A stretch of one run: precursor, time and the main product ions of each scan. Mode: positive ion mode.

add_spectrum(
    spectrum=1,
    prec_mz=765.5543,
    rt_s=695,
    mass=[100.0760, 161.0607, 178.0806, 227.1866, 248.1092, 259.2042, 265.1067, 272.6953, 277.1065, 281.1118, 283.1118, 309.1379, 323.1167, 328.2706, 349.1745, 429.2224, 477.3182, 508.3118, 593.3322, 688.6030, 703.4316, 719.5395, 729.6133, 750.5715, 761.5280, 761.6057, 762.5019, 762.5479, 762.6193, 763.4528, 763.5717, 765.5496],
    rel=[4, 5, 5, 6, 6, 7, 5, 6, 5, 5, 4, 5, 8, 6, 5, 6, 8, 5, 7, 7, 8, 4, 4, 4, 8, 11, 4, 4, 11, 24, 6, 100]
)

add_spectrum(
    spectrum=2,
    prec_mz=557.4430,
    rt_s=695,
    mass=[105.0703, 167.0328, 179.0323, 209.1159, 210.1271, 223.0548, 236.2421, 237.1204, 237.2569, 238.2551, 241.0709, 283.1211, 318.2203, 425.2514, 425.2842, 539.4192, 554.5312, 555.3854, 555.4583, 555.5612, 557.4382],
    rel=[10, 6, 4, 6, 6, 5, 6, 11, 6, 8, 4, 4, 5, 8, 6, 4, 4, 100, 8, 11, 92]
)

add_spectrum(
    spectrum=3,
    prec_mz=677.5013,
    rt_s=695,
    mass=[150.0459, 239.0885, 251.0985, 255.2840, 264.1844, 264.2693, 267.2838, 278.2798, 302.3065, 336.2491, 338.3397, 355.2002, 436.2373, 551.3449, 565.3004, 617.4008, 618.4232, 661.3436, 673.5463, 673.6192, 674.4470, 674.5201, 674.6225, 675.4756, 675.5456, 675.5938, 675.6440, 677.4944],
    rel=[9, 7, 5, 7, 8, 5, 8, 6, 8, 7, 10, 6, 5, 6, 8, 8, 6, 8, 8, 7, 9, 11, 8, 14, 7, 10, 8, 100]
)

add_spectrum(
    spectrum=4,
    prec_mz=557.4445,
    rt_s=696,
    mass=[105.0668, 121.0628, 149.1308, 169.0255, 169.0506, 195.0616, 209.1159, 211.1660, 221.2002, 223.0630, 236.2398, 237.1081, 250.2563, 255.1229, 297.1277, 318.2213, 320.2292, 333.2000, 366.2205, 369.1975, 486.2028, 490.4198, 537.3535, 554.5240, 555.1541, 555.2685, 555.3842, 555.4772, 555.5797, 557.4382],
    rel=[4, 2, 2, 3, 3, 3, 2, 3, 4, 6, 5, 4, 3, 4, 2, 3, 2, 4, 4, 3, 2, 3, 4, 2, 2, 2, 40, 3, 3, 100]
)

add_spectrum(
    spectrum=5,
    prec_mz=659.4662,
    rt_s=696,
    mass=[124.0058, 165.0952, 207.1365, 211.1082, 223.1460, 224.1455, 234.1191, 252.1393, 269.1477, 274.1437, 288.2651, 306.2019, 313.1313, 333.1402, 335.1232, 335.2659, 357.2544, 386.2278, 435.2007, 465.3347, 466.3275, 486.2909, 487.3137, 547.3344, 548.3205, 599.4412, 627.5074, 642.4633, 645.5778, 656.4617, 656.5321, 656.5670, 657.4551, 657.5198, 657.6016, 659.4579],
    rel=[15, 8, 8, 8, 8, 11, 9, 6, 14, 9, 10, 9, 7, 7, 9, 7, 6, 8, 9, 9, 9, 8, 7, 10, 11, 14, 8, 8, 10, 10, 8, 13, 8, 16, 20, 100]
)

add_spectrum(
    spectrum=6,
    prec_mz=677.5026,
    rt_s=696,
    mass=[95.0895, 191.0766, 207.1056, 239.0921, 264.2713, 279.0833, 297.0968, 306.1984, 338.3405, 466.0318, 561.3409, 565.3026, 617.4022, 622.3446, 643.4470, 647.4420, 660.6526, 661.4781, 674.4545, 674.5526, 674.6275, 675.4178, 675.4678, 675.5646, 677.4937],
    rel=[6, 6, 5, 7, 5, 5, 4, 5, 4, 5, 5, 4, 5, 3, 4, 5, 6, 3, 3, 13, 6, 5, 8, 6, 100]
)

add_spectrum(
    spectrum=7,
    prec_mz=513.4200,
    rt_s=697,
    mass=[122.0982, 124.0922, 149.0631, 165.0906, 277.1003, 413.2606, 414.2701, 442.4390, 496.3171, 510.4989, 511.3589, 511.5023, 511.7521],
    rel=[52, 50, 26, 20, 26, 33, 57, 34, 30, 67, 100, 43, 44]
)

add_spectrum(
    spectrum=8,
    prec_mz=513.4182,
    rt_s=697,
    mass=[107.0802, 122.0965, 124.0892, 195.1258, 313.1796, 358.3467, 363.1602, 413.2736, 414.2844, 440.4228, 442.4415, 510.4466, 510.5008, 511.3613, 511.5056, 513.4119],
    rel=[3, 6, 3, 4, 3, 3, 4, 8, 3, 5, 4, 3, 10, 43, 8, 100]
)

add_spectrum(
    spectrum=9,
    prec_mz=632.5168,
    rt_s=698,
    mass=[100.0372, 105.0700, 118.0510, 149.0947, 149.1330, 151.0637, 223.1395, 268.2605, 276.2629, 278.2780, 289.2107, 324.2535, 342.2646, 352.2510, 353.2104, 360.2699, 376.2451, 378.2653, 423.2796, 521.2883, 547.5052, 577.4613, 600.4652, 612.4694, 613.4868, 615.5624, 616.6063, 618.4702, 625.4357, 629.4449, 629.5414, 629.6329, 630.4434, 630.4597, 630.5666, 632.5083],
    rel=[16, 20, 32, 16, 21, 20, 14, 21, 17, 15, 16, 27, 20, 15, 28, 19, 15, 14, 18, 21, 16, 32, 26, 14, 24, 21, 15, 32, 20, 54, 20, 15, 32, 19, 38, 100]
)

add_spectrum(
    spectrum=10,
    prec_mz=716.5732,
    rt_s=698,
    mass=[121.0629, 122.0978, 123.1167, 129.1092, 147.1186, 148.0866, 164.0801, 191.1743, 193.1969, 210.1248, 277.2135, 299.9222, 309.2203, 326.2292, 339.2397, 412.1631, 482.3638, 535.2805, 549.3375, 602.4632, 617.5525, 648.4357, 670.4836, 712.5570, 713.3737, 713.4664, 713.5437, 713.5953, 714.3724, 714.4547, 714.5198, 714.5731, 716.5677],
    rel=[15, 21, 16, 25, 16, 22, 21, 25, 16, 18, 15, 24, 20, 17, 20, 15, 22, 15, 15, 22, 24, 15, 15, 30, 53, 18, 20, 40, 23, 14, 15, 19, 100]
)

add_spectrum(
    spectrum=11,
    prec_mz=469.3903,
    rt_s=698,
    mass=[93.0221, 213.0783, 400.3854, 413.2772, 427.2928, 469.3864],
    rel=[7, 6, 5, 5, 8, 100]
)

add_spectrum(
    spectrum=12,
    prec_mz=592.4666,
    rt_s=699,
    mass=[106.0718, 121.1001, 125.1408, 135.1164, 149.1312, 150.0233, 163.1531, 166.1474, 236.2312, 250.2536, 251.2565, 258.2516, 262.2569, 275.2305, 279.0861, 284.2648, 297.0981, 306.2787, 319.2273, 325.3211, 332.2264, 333.2308, 334.2397, 336.2350, 339.2438, 352.2525, 490.4551, 572.4354, 573.4360, 574.4590, 575.4469, 589.3916, 589.4432, 589.5122, 590.4484, 590.5447],
    rel=[9, 11, 6, 8, 10, 18, 8, 9, 7, 87, 33, 8, 6, 6, 8, 9, 8, 8, 7, 11, 73, 10, 43, 7, 9, 11, 16, 100, 44, 17, 15, 8, 73, 8, 49, 11]
)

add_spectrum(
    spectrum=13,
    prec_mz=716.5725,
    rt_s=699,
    mass=[105.0687, 108.0825, 129.1033, 133.0874, 140.1076, 165.0943, 202.1302, 203.1397, 405.1498, 447.2683, 534.4847, 556.5228, 573.4095, 615.5432, 619.6010, 620.4112, 696.3865, 699.5479, 700.5414, 713.3683, 713.5708, 713.6249, 714.3742, 714.4619, 714.5806, 716.5656],
    rel=[11, 12, 19, 11, 9, 9, 12, 9, 13, 8, 9, 11, 11, 11, 12, 14, 10, 12, 10, 25, 9, 11, 21, 23, 15, 100]
)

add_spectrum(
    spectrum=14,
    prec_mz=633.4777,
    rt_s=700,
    mass=[95.0839, 105.0691, 115.0452, 124.0079, 137.1351, 140.1065, 146.1161, 159.1175, 164.9245, 223.1456, 269.1485, 278.2859, 311.1708, 320.6518, 331.2002, 335.2766, 360.2621, 379.2821, 381.2722, 441.2945, 465.3325, 553.4155, 577.4553, 578.4494, 593.2792, 598.4480, 600.4587, 612.4286, 616.4712, 618.4819, 619.4903, 629.9005, 630.5307, 631.4632, 631.5671, 633.4722],
    rel=[5, 8, 6, 7, 6, 8, 9, 8, 5, 9, 11, 8, 11, 5, 5, 7, 6, 5, 7, 7, 6, 8, 30, 5, 6, 7, 9, 5, 6, 7, 6, 5, 9, 5, 16, 100]
)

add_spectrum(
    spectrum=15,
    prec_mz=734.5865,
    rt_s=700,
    mass=[119.0970, 146.0583, 181.0489, 181.0884, 207.0660, 208.0742, 245.9249, 252.2690, 253.0721, 264.2686, 265.2537, 271.1318, 272.0866, 282.2809, 286.0413, 300.2908, 319.3106, 335.1794, 383.2100, 389.2641, 495.3243, 518.4860, 536.5049, 537.5120, 539.5612, 554.5167, 555.5151, 572.5267, 573.5291, 574.5346, 675.4965, 677.5074, 731.4719, 731.6069, 731.6680, 732.4730],
    rel=[8, 7, 28, 8, 9, 11, 8, 9, 28, 21, 11, 7, 6, 33, 7, 23, 7, 6, 8, 7, 16, 6, 11, 6, 7, 28, 7, 100, 35, 9, 7, 8, 15, 11, 9, 17]
)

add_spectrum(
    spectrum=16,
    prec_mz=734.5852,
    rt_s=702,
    mass=[146.1182, 164.0775, 181.0483, 207.0629, 209.0810, 239.7327, 252.2670, 253.0686, 254.2494, 264.2730, 265.2583, 271.0814, 282.2806, 283.2842, 300.2906, 307.3380, 335.1844, 336.1870, 352.2709, 383.2051, 475.2301, 495.3233, 536.4995, 538.5176, 554.5150, 555.5127, 556.5277, 572.5264, 573.5261, 574.5303, 668.4520, 731.4777, 731.5975, 731.6163, 732.4705, 732.5543],
    rel=[12, 5, 16, 5, 9, 5, 9, 10, 5, 14, 7, 9, 23, 9, 11, 5, 6, 8, 5, 13, 5, 5, 11, 6, 26, 5, 10, 100, 46, 16, 8, 13, 6, 7, 15, 7]
)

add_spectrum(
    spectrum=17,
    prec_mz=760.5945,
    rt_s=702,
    mass=[122.0999, 133.0842, 155.1213, 161.1317, 236.2482, 245.0880, 259.0988, 283.1042, 287.0966, 291.2325, 293.1727, 320.3395, 321.1513, 323.1056, 343.1541, 362.1579, 417.3726, 423.1942, 517.3155, 535.3192, 587.3554, 622.4155, 644.4005, 647.4493, 648.4485, 681.4413, 682.4669, 701.4751, 703.4158, 706.4726, 743.5685, 756.5577, 757.5623, 758.4198, 758.5496, 758.6343],
    rel=[29, 38, 30, 28, 24, 28, 31, 21, 41, 30, 24, 25, 31, 22, 22, 21, 30, 26, 26, 85, 27, 21, 32, 100, 41, 52, 21, 25, 21, 31, 36, 79, 51, 21, 38, 21]
)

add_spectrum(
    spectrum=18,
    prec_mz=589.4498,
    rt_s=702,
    mass=[105.0692, 107.0880, 121.0999, 124.0060, 142.0670, 150.0201, 156.0766, 191.1870, 236.2364, 244.1314, 250.2536, 251.2564, 253.2641, 259.2118, 285.0193, 332.2266, 333.2303, 334.2444, 352.2493, 368.2701, 388.2558, 479.2641, 490.4636, 570.4218, 571.4252, 572.4344, 573.4365, 574.4341, 575.4569, 586.4422, 586.5425, 586.6050, 587.4124, 587.4561, 587.5247, 589.4410],
    rel=[4, 4, 5, 8, 5, 10, 9, 4, 5, 6, 42, 14, 5, 5, 5, 45, 9, 12, 13, 4, 5, 6, 5, 7, 8, 66, 21, 12, 5, 14, 8, 7, 5, 6, 9, 100]
)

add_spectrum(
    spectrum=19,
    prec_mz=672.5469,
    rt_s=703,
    mass=[142.1118, 142.9477, 144.1031, 157.1388, 177.1074, 187.0758, 191.1769, 195.1253, 200.1022, 210.0693, 261.0818, 262.2519, 279.0896, 297.0976, 341.1580, 358.0698, 380.3291, 386.2982, 409.2298, 414.2789, 459.3129, 472.3757, 480.3336, 529.3718, 551.3489, 560.3241, 654.6149, 655.5093, 656.5223, 656.6321, 669.5486, 669.5944, 670.3538, 670.4955, 670.5757, 672.5386],
    rel=[32, 29, 30, 33, 36, 36, 26, 35, 27, 38, 41, 48, 30, 28, 27, 25, 33, 30, 29, 30, 28, 33, 31, 90, 34, 36, 86, 41, 25, 33, 58, 48, 30, 39, 43, 100]
)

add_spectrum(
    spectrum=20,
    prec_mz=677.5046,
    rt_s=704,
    mass=[142.0598, 165.0852, 186.0890, 187.0721, 193.0861, 199.0935, 213.1158, 215.0694, 221.0824, 233.0826, 237.0759, 237.1123, 239.0912, 240.0919, 261.0721, 274.1325, 279.0878, 288.1503, 293.1764, 297.0964, 315.2221, 361.2398, 362.2243, 505.2866, 551.3577, 557.3421, 582.5222, 596.4765, 617.3946, 674.4581, 674.5310, 674.5820, 675.4710, 675.5525, 675.6173, 677.4960],
    rel=[1, 1, 2, 2, 1, 1, 1, 1, 3, 1, 1, 1, 3, 1, 2, 1, 3, 1, 2, 1, 1, 1, 1, 2, 1, 1, 1, 1, 2, 2, 2, 2, 2, 2, 1, 100]
)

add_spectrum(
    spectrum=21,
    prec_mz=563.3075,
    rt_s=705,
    mass=[95.0841, 149.1230, 233.1947, 289.3128, 313.2726, 320.2225, 338.2288, 406.2170, 433.2002, 435.2575, 436.2575, 441.3187, 447.2234, 461.2345, 462.2428, 489.2738, 507.2820, 508.2863, 517.2609, 519.2593, 520.2681, 521.2592, 534.2628, 535.2712, 536.3027, 537.2617, 546.5414, 559.5476, 560.4015, 560.5175, 560.5720, 561.3860, 561.5289, 563.3021],
    rel=[4, 4, 9, 6, 6, 6, 10, 5, 7, 7, 10, 4, 10, 10, 7, 8, 13, 5, 9, 4, 4, 4, 11, 20, 11, 6, 4, 5, 8, 20, 4, 13, 12, 100]
)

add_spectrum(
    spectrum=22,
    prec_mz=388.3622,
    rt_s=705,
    mass=[103.0557, 105.0702, 122.0933, 149.0234, 150.0262, 167.0332, 192.1395, 279.1636, 388.3578],
    rel=[7, 15, 6, 100, 16, 14, 6, 5, 58]
)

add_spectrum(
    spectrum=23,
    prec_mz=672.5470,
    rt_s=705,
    mass=[107.0818, 133.0897, 147.0765, 164.0712, 177.1071, 183.0665, 210.0793, 231.9386, 239.0953, 247.2043, 262.2531, 263.2609, 281.1510, 305.1765, 382.2223, 386.2205, 401.3492, 403.2415, 403.3655, 431.0807, 492.1441, 505.2768, 529.3736, 541.3619, 610.4675, 611.4658, 634.4498, 655.5106, 657.0242, 669.4332, 669.6019, 670.3724, 670.4791, 670.5463, 670.6116, 672.5436],
    rel=[21, 35, 20, 20, 25, 20, 28, 26, 25, 28, 38, 29, 21, 24, 34, 25, 26, 21, 20, 20, 21, 26, 42, 25, 62, 28, 23, 22, 20, 32, 35, 44, 23, 32, 36, 100]
)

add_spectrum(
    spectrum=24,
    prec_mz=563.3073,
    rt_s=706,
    mass=[106.0779, 109.0916, 143.0860, 160.1251, 200.1276, 210.1795, 245.1614, 313.2726, 320.2295, 338.2362, 340.2518, 394.2120, 429.9242, 433.2264, 434.2537, 435.2543, 436.2548, 441.3181, 447.2182, 448.2177, 449.2158, 461.2370, 489.2847, 507.2744, 534.2563, 535.3013, 536.2812, 537.3020, 549.2781, 560.4084, 560.4316, 560.5211, 561.3928, 561.4886, 561.5315, 563.3025],
    rel=[2, 2, 2, 2, 2, 2, 2, 2, 2, 2, 2, 2, 2, 2, 3, 10, 5, 3, 4, 3, 2, 8, 3, 4, 5, 10, 5, 3, 2, 2, 3, 6, 4, 2, 5, 100]
)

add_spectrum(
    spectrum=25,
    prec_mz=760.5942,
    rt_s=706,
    mass=[122.0938, 133.0839, 147.1207, 149.0944, 171.0729, 236.2237, 236.2446, 237.2452, 254.2514, 265.1118, 339.1594, 393.3359, 486.2884, 495.2727, 496.2719, 535.3317, 576.5707, 617.4234, 618.4310, 647.4467, 648.4561, 663.4579, 696.4849, 700.4862, 739.6320, 756.5743, 756.6473, 756.9951, 757.5027, 757.5587, 757.6959, 758.4323, 758.5071, 758.5546, 758.5908, 758.7944],
    rel=[23, 23, 17, 22, 20, 18, 43, 36, 22, 18, 43, 26, 17, 30, 17, 49, 18, 17, 19, 100, 53, 17, 25, 17, 17, 21, 23, 19, 31, 57, 31, 18, 41, 52, 36, 32]
)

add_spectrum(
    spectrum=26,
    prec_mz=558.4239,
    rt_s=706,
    mass=[150.0231, 236.2396, 251.3059, 320.2053, 338.2383, 433.2029, 435.2607, 437.3759, 448.2598, 456.4706, 462.2483, 492.2364, 513.3702, 517.2585, 534.2634, 535.2684, 535.3109, 543.0593, 555.3851, 556.3877, 556.4813, 556.5242, 558.4269],
    rel=[35, 69, 43, 33, 42, 30, 54, 36, 36, 35, 30, 35, 49, 71, 40, 100, 79, 45, 71, 89, 80, 51, 35]
)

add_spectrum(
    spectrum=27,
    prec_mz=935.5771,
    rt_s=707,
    mass=[74.9928, 266.1281, 431.2519, 592.3771, 606.4713, 631.3344, 659.3514, 659.4083, 679.3516, 917.6302, 931.5640, 931.6157, 931.8100, 932.6585, 933.5674, 933.6680, 935.5702],
    rel=[8, 8, 5, 8, 6, 5, 11, 8, 8, 6, 10, 9, 7, 8, 10, 12, 100]
)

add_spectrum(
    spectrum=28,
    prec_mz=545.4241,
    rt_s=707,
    mass=[105.0698, 114.0956, 116.1077, 123.1173, 184.1337, 217.1501, 227.1948, 271.2374, 277.2626, 324.2238, 332.9792, 389.2388, 419.2795, 524.5235, 527.4426, 543.3840, 543.4403, 543.5590, 545.4189],
    rel=[5, 6, 5, 6, 5, 5, 4, 4, 4, 5, 6, 4, 12, 6, 6, 8, 6, 14, 100]
)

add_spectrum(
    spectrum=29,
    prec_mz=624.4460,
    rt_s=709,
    mass=[121.1006, 135.1187, 140.1076, 145.0974, 149.0949, 149.1307, 158.1166, 159.1207, 217.1717, 217.1960, 241.1938, 266.2899, 274.2594, 284.2916, 301.7396, 332.2919, 334.3085, 335.3137, 336.3237, 349.3182, 351.3427, 356.2294, 365.3485, 422.3633, 423.1992, 423.3654, 424.3650, 528.4399, 529.4399, 604.6034, 605.6124, 621.5719, 622.3995, 622.5758, 622.6180, 624.4404],
    rel=[12, 8, 24, 7, 13, 7, 33, 21, 9, 9, 7, 7, 8, 11, 9, 11, 9, 7, 18, 9, 7, 7, 13, 100, 8, 29, 12, 8, 17, 11, 10, 7, 9, 14, 14, 9]
)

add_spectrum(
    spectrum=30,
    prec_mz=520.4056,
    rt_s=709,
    mass=[132.1001, 146.1089, 163.1104, 165.0911, 175.1082, 181.1234, 191.1069, 197.0778, 197.1308, 208.1359, 210.1795, 232.1312, 233.1342, 241.0704, 250.1445, 251.1510, 270.3260, 271.1536, 278.1384, 296.1460, 336.3224, 397.2960, 408.2772, 422.3486, 517.3747, 517.5403, 518.3574, 518.4639, 518.5521, 520.4012],
    rel=[7, 5, 7, 11, 8, 9, 9, 7, 7, 7, 6, 7, 5, 5, 43, 9, 7, 16, 22, 9, 9, 8, 6, 7, 10, 14, 9, 8, 6, 100]
)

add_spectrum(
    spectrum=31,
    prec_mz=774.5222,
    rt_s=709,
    mass=[122.0965, 146.1225, 162.1292, 259.0953, 260.1130, 277.1049, 279.1225, 288.1585, 295.1192, 304.1512, 306.1768, 316.2140, 328.1609, 333.1363, 334.1690, 345.7682, 362.2296, 381.3392, 463.3784, 519.2935, 590.5087, 604.3806, 606.3640, 662.3903, 698.4366, 714.4905, 715.4966, 717.4536, 718.4631, 755.5037, 756.5824, 771.3875, 771.5885, 771.6515, 772.4979, 772.6224],
    rel=[23, 23, 26, 23, 22, 59, 21, 32, 49, 21, 25, 19, 25, 23, 86, 23, 21, 52, 23, 35, 30, 19, 26, 26, 24, 67, 25, 27, 27, 26, 21, 19, 27, 22, 100, 24]
)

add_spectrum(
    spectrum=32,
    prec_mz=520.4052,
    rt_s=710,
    mass=[121.0615, 121.0999, 131.0840, 145.1077, 149.0959, 150.0946, 163.1059, 190.1234, 191.1061, 192.1073, 208.1298, 209.1201, 220.1020, 228.1732, 236.1298, 237.1119, 241.0664, 250.1442, 251.1504, 260.1336, 271.1514, 278.1374, 279.1324, 296.1533, 311.2980, 320.2578, 337.2604, 397.2946, 408.2729, 441.2378, 454.4020, 517.3772, 517.5526, 518.3625, 518.5463, 520.4012],
    rel=[5, 4, 5, 5, 17, 4, 3, 9, 22, 6, 7, 5, 3, 4, 6, 7, 4, 50, 9, 7, 11, 19, 6, 23, 7, 6, 5, 3, 8, 5, 4, 8, 7, 4, 7, 100]
)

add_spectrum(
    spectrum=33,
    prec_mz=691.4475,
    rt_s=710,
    mass=[153.0991, 173.0964, 189.0999, 205.0854, 207.1037, 233.0786, 251.0925, 252.0999, 259.1338, 266.8483, 269.0994, 274.2278, 295.1173, 298.8738, 307.1570, 325.1660, 351.1089, 353.3053, 416.2946, 464.3020, 468.2029, 516.4694, 519.2870, 522.4708, 580.3484, 631.4174, 632.4403, 654.3287, 655.3168, 688.4025, 688.4719, 688.6147, 689.4170, 689.4924, 689.5917, 691.4402],
    rel=[6, 6, 5, 14, 7, 10, 32, 5, 6, 6, 6, 6, 7, 6, 13, 9, 5, 6, 5, 5, 6, 6, 17, 6, 5, 10, 9, 6, 7, 6, 9, 9, 6, 10, 6, 100]
)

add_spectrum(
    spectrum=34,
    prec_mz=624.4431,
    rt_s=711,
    mass=[131.0840, 140.1050, 145.0969, 150.0191, 158.1160, 159.1194, 177.1668, 217.1704, 222.0925, 253.1531, 298.0614, 332.2980, 334.3064, 336.3254, 337.3299, 351.2996, 365.3520, 388.3862, 422.2885, 422.3628, 423.3679, 440.2650, 485.3462, 510.4341, 528.4432, 590.3976, 604.5914, 606.4064, 607.4272, 610.4484, 621.3993, 621.5831, 622.5152, 622.5926, 622.6064, 624.4337],
    rel=[6, 17, 9, 8, 27, 8, 6, 9, 7, 7, 7, 6, 12, 10, 6, 8, 21, 6, 7, 100, 24, 7, 14, 13, 11, 8, 18, 8, 7, 8, 8, 21, 8, 20, 20, 30]
)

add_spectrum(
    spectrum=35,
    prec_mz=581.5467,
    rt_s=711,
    mass=[127.1505, 165.0919, 179.0762, 208.2076, 237.2402, 253.1373, 264.2655, 265.2692, 281.1414, 292.2614, 293.2874, 315.1774, 335.2372, 403.3773, 441.3203, 459.4610, 534.5386, 561.4422, 565.4110, 571.8016, 578.4708, 578.5433, 579.3758, 579.5521, 579.6993, 579.9340, 581.5411],
    rel=[13, 12, 6, 7, 5, 11, 11, 5, 6, 8, 5, 10, 6, 8, 15, 10, 5, 7, 5, 7, 11, 8, 5, 21, 8, 7, 100]
)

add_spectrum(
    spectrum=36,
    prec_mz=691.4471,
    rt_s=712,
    mass=[133.1013, 135.0467, 177.0910, 187.0746, 205.0869, 206.0854, 207.1034, 223.0958, 224.1035, 233.0809, 251.0932, 252.0965, 261.1136, 271.1081, 309.1584, 325.1689, 347.1419, 348.1506, 369.2528, 407.1605, 449.1646, 519.2896, 520.3010, 571.3998, 575.3545, 579.3163, 580.3132, 631.4120, 632.4183, 687.6013, 688.4789, 689.4750, 689.5103, 689.5701, 689.6158, 691.4378],
    rel=[5, 3, 4, 5, 14, 5, 3, 5, 5, 10, 39, 16, 6, 4, 4, 5, 6, 3, 3, 7, 4, 11, 5, 4, 3, 3, 4, 8, 5, 4, 8, 10, 6, 4, 4, 100]
)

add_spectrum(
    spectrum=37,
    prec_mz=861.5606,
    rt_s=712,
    mass=[149.0575, 163.1112, 219.1786, 309.1324, 321.1353, 360.1825, 415.1736, 416.1801, 417.1791, 471.2366, 472.2410, 527.3011, 528.3030, 529.3063, 563.2221, 581.2369, 582.2322, 583.3602, 619.2877, 637.3002, 638.3102, 675.3470, 676.3550, 693.3625, 694.3657, 731.4149, 732.4149, 733.4213, 749.4285, 750.4293, 751.4266, 787.4942, 800.5439, 858.5226, 859.5313, 861.5555],
    rel=[10, 22, 10, 12, 9, 9, 100, 15, 13, 90, 24, 88, 40, 8, 11, 9, 10, 17, 22, 39, 24, 17, 12, 60, 31, 31, 11, 9, 60, 24, 9, 9, 8, 12, 9, 23]
)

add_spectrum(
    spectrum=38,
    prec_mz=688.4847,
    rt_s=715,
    mass=[161.0965, 177.0906, 187.0746, 205.0869, 215.0654, 223.0951, 233.0822, 234.0833, 234.1524, 251.0916, 269.1035, 272.1326, 308.1519, 325.1659, 327.1668, 381.2339, 407.1620, 460.2828, 519.2939, 520.3056, 571.3906, 572.4020, 575.3552, 576.3527, 579.3129, 580.3284, 609.4339, 628.4639, 631.4169, 632.4189, 684.6566, 685.4772, 685.5725, 686.4658, 686.5667, 688.4744],
    rel=[17, 13, 27, 64, 14, 33, 59, 9, 12, 100, 36, 8, 20, 45, 8, 9, 9, 11, 29, 14, 11, 15, 9, 12, 10, 8, 12, 9, 24, 11, 9, 10, 9, 23, 10, 84]
)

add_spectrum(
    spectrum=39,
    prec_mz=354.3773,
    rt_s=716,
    mass=[107.0839, 121.0692, 136.0959, 169.0879, 172.1678, 176.9749, 196.1410, 240.2359, 240.2611, 284.2963, 285.2944, 286.2990, 312.3352, 322.3702, 352.3602, 354.3742],
    rel=[4, 4, 4, 4, 5, 4, 4, 3, 3, 39, 7, 4, 2, 4, 3, 100]
)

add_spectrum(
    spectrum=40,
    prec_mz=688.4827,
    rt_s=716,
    mass=[187.0745, 189.0913, 205.0858, 215.0690, 223.0976, 233.0824, 234.1511, 251.0920, 252.0971, 269.1027, 270.1084, 290.1404, 307.1526, 308.1526, 325.1653, 347.1505, 407.1667, 437.2895, 459.2733, 460.2825, 497.3087, 516.3297, 519.2883, 520.2945, 571.3965, 572.3918, 574.3312, 579.3167, 609.4275, 610.4444, 628.4537, 629.4603, 631.4143, 632.4215, 685.4526, 686.4623],
    rel=[29, 8, 41, 14, 22, 47, 8, 100, 13, 83, 17, 8, 9, 9, 25, 15, 10, 8, 10, 12, 7, 9, 17, 10, 17, 11, 10, 17, 11, 8, 14, 8, 36, 21, 9, 34]
)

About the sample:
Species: Cyanobacteria
Instrument: maXis
Preparation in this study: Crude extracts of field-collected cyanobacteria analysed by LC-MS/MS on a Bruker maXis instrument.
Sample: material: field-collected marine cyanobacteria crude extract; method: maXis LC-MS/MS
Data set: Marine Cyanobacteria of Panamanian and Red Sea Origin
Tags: cyanobacteria
